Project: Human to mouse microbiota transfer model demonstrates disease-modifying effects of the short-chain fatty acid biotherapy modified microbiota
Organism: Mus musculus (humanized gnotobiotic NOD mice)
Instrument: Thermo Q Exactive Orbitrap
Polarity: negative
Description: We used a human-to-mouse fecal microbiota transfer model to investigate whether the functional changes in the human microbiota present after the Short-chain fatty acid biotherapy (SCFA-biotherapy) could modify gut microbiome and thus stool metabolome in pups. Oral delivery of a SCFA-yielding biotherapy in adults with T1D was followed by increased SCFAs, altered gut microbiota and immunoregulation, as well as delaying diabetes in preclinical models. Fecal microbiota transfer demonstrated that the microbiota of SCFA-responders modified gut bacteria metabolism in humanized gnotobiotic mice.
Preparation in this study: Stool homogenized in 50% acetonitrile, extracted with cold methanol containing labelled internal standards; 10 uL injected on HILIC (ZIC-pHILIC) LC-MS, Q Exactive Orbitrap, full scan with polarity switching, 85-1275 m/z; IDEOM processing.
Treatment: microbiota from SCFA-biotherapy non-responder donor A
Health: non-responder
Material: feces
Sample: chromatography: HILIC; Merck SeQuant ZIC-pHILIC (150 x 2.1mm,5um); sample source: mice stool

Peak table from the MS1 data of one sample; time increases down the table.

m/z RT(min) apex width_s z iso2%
227.0554 11.86 6.8e5 47 - -
123.0450 11.86 3.8e5 19 - -
350.1083 11.86 3.0e5 17 - -
237.0401 11.86 2.8e5 75 - -
356.0981 11.86 2.6e5 30 - -
220.0392 11.88 1.0e6 15 - -
613.2073 11.88 3.1e5 23 - -
251.0771 11.89 2.3e6 42 - -
242.0778 11.89 2.2e6 16 1 -
329.1469 11.89 4.3e5 18 - -
299.1242 11.89 3.3e5 19 - -
289.0560 11.89 3.0e5 29 - -
189.0402 11.89 2.9e5 35 - -
293.0879 11.91 9.3e5 109 - -
325.1147 11.91 3.5e5 34 - -
287.0954 11.91 2.9e5 20 - -
347.1122 11.92 6.4e5 19 - -
346.1617 11.92 4.8e5 42 - -
146.0820 11.92 3.9e5 15 - -
135.0449 11.94 4.8e5 17 - -
256.1188 11.94 3.8e5 17 - -
577.1868 11.94 3.3e5 19 - -
397.1339 11.94 2.9e5 5 - -
339.0633 11.94 2.8e5 11 - -
131.0459 11.94 2.6e5 15 - -
286.1882 11.95 1.8e6 32 1 -
505.1671 11.95 6.3e5 15 - -
396.1293 11.95 2.9e5 22 - -
264.1088 11.95 2.6e5 19 - -
174.0849 11.95 2.5e5 23 - -
300.1202 11.97 1.2e6 19 - -
250.0386 11.97 6.5e5 17 - -
237.0612 11.97 6.0e5 25 - -
238.0578 11.97 6.0e5 18 - -
386.2399 11.97 5.5e5 35 - -
279.0887 11.97 4.7e5 15 - -
158.0368 11.97 4.3e5 16 - -
515.1978 11.97 4.1e5 61 - -
374.0698 11.97 3.9e5 15 - -
160.0401 11.97 3.3e5 36 - -
